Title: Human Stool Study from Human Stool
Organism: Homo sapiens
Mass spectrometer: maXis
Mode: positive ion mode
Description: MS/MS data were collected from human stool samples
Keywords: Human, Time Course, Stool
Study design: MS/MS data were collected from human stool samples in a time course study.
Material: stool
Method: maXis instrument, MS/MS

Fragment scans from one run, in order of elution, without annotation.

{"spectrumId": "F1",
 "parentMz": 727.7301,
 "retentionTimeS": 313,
 "mz_values": [120.082,129.102,136.077,142.124,155.077,173.056,187.144,188.146,189.146,215.139,216.142,230.074,231.079,234.124,242.150,262.118,265.116,277.154,293.113,318.186,330.167,347.208,349.151,364.152,371.240,377.141,378.146,405.237,416.159,436.773,472.791,479.202,484.329,490.231,557.369,612.422],
 "intensity_values": [212,46,129,97,36,79,999,137,48,260,43,132,38,38,41,51,43,59,77,36,54,44,108,56,91,115,44,46,39,59,45,40,69,53,37,62]}

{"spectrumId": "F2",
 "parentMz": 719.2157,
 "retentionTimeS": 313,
 "mz_values": [111.044,126.093,129.107,135.046,155.115,187.103,195.104,229.156,234.086,245.165,248.162,295.063,298.082,326.115,347.094,352.204,370.177,377.126,444.700,445.148,458.121,464.101,487.141,488.143,490.203,498.165,499.240,515.135,525.715,564.179,573.687,607.214,613.288,628.369,717.203,719.212],
 "intensity_values": [123,76,160,105,99,78,83,249,78,78,78,78,78,86,168,77,89,78,78,88,81,83,653,126,90,81,82,82,82,78,122,86,83,84,219,999]}

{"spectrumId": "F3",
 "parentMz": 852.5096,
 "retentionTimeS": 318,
 "mz_values": [90.049,137.064,146.100,173.082,215.143,223.069,227.287,233.177,280.134,312.105,316.110,328.103,330.184,363.067,439.309,443.033,451.368,460.178,487.087,491.281,499.231,501.543,502.416,512.450,521.142,525.293,556.780,568.812,606.049,616.749,651.073,717.176,733.256,742.402,850.465,852.508],
 "intensity_values": [46,44,42,46,58,47,52,45,45,43,46,44,45,44,46,42,55,49,43,42,54,50,46,42,43,54,42,44,50,47,42,110,45,56,74,999]}

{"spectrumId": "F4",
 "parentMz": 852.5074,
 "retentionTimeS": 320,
 "mz_values": [111.042,120.085,130.105,133.087,198.098,228.133,229.149,231.157,271.096,305.166,315.143,341.194,364.155,371.232,375.208,383.073,391.129,393.137,437.711,437.914,444.298,469.194,492.759,572.616,599.714,622.603,643.084,644.284,661.256,687.175,743.172,753.034,791.591,850.432,850.963,852.501],
 "intensity_values": [84,224,89,148,92,89,82,77,109,83,89,83,78,86,89,97,82,81,86,99,95,87,88,78,100,80,82,81,109,80,89,92,81,99,121,999]}

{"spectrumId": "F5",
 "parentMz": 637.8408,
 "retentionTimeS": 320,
 "mz_values": [117.102,129.071,132.103,174.128,181.096,185.164,186.084,226.120,228.135,229.155,230.162,258.106,298.024,303.176,305.156,313.150,315.147,327.168,333.156,337.141,344.122,355.162,362.076,465.251,479.210,480.222,483.200,498.223,502.228,503.239,512.230,523.798,543.269,554.253,573.221,583.772],
 "intensity_values": [152,135,140,133,227,338,148,169,234,999,300,204,135,144,150,209,192,135,325,209,184,313,158,142,140,140,140,192,154,140,136,135,136,146,171,148]}

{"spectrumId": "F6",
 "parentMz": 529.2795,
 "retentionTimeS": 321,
 "mz_values": [105.079,120.085,130.066,131.068,159.096,166.050,166.104,192.002,197.148,210.120,212.785,213.093,229.164,240.125,247.112,266.981,275.139,276.141,283.100,290.092,293.188,329.132,335.057,335.184,345.148,371.659,380.110,398.214,400.220,401.227,417.059,420.459,470.208,481.737,483.248,519.028],
 "intensity_values": [87,85,999,104,76,107,86,75,93,97,86,75,90,81,81,75,256,129,79,82,108,76,76,78,130,79,108,107,469,159,76,76,90,80,76,81]}

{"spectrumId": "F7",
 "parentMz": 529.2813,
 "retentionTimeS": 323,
 "mz_values": [82.986,120.084,126.094,128.050,130.066,131.069,166.086,201.103,252.102,253.113,256.062,268.129,272.036,273.122,275.137,286.986,313.240,330.097,364.884,374.222,377.730,381.072,389.056,394.695,399.424,400.010,400.222,401.220,402.226,414.052,433.034,446.681,458.138,492.128,494.219,521.326],
 "intensity_values": [90,75,161,86,999,151,89,80,83,91,79,78,88,239,327,75,158,75,78,95,79,89,110,83,80,86,639,259,82,78,81,82,77,79,106,77]}

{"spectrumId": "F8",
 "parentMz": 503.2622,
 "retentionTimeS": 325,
 "mz_values": [62.091,103.058,128.006,129.101,136.074,147.118,150.065,162.104,165.056,174.088,180.055,186.096,194.076,202.091,205.128,209.107,211.117,229.074,238.105,240.023,265.065,266.177,270.125,288.049,292.042,332.134,345.140,347.057,347.160,364.097,366.203,391.696,415.251,432.210,488.080,503.261],
 "intensity_values": [22,25,22,22,23,22,23,27,36,21,22,21,25,26,21,30,32,21,22,22,22,30,23,27,21,24,22,30,23,22,22,25,72,24,26,999]}

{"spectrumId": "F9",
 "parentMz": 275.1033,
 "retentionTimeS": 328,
 "mz_values": [99.987,111.067,117.960,122.060,122.109,131.072,141.011,146.085,153.956,156.007,159.086,159.111,172.077,173.105,183.071,185.073,187.130,188.105,188.239,189.079,193.979,201.064,201.101,202.071,203.146,209.968,211.986,213.103,217.013,225.275,229.097,255.148,257.090,258.091,259.100,275.100],
 "intensity_values": [102,100,124,105,98,156,218,113,108,103,116,108,103,172,106,151,116,100,102,115,111,172,378,151,124,111,106,185,115,106,339,108,999,228,106,277]}

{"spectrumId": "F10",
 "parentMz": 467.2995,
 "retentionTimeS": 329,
 "mz_values": [119.085,133.100,145.099,159.115,163.148,171.115,173.133,185.129,187.148,191.109,195.115,199.151,200.114,201.163,203.141,217.121,219.135,225.089,227.178,231.173,233.151,243.134,253.163,257.152,263.134,267.202,277.191,301.250,303.157,313.219,331.222,343.262,361.274,371.263,373.239,431.284],
 "intensity_values": [374,533,411,361,313,352,699,359,999,284,308,267,310,343,275,359,319,326,393,411,529,317,269,310,376,365,328,488,457,365,345,337,481,332,424,273]}

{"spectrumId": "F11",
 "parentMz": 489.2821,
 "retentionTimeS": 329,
 "mz_values": [107.090,121.100,125.105,130.062,133.093,148.072,164.038,165.027,169.130,170.166,171.113,192.065,195.029,213.160,225.036,233.086,247.124,261.170,270.092,285.207,295.189,313.201,316.142,330.152,351.127,359.203,360.082,360.893,361.131,371.211,376.087,376.291,434.146,443.109,472.282,489.281],
 "intensity_values": [84,74,70,75,80,64,69,65,99,65,70,93,70,66,64,70,70,64,67,65,106,146,65,88,78,67,66,72,66,72,70,73,67,73,77,999]}

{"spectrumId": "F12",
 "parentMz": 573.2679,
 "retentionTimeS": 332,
 "mz_values": [119.094,127.110,129.100,130.065,130.091,131.071,166.827,168.100,188.915,214.179,229.116,244.149,272.275,283.066,292.005,301.119,304.115,306.139,317.115,319.120,334.173,363.120,384.217,396.145,400.175,407.160,412.084,416.235,418.740,426.201,427.197,444.213,445.212,446.230,535.182,555.217],
 "intensity_values": [96,101,131,940,109,146,112,99,102,115,102,96,99,102,95,153,99,95,140,188,96,98,137,99,121,111,98,101,109,363,179,999,270,101,111,96]}
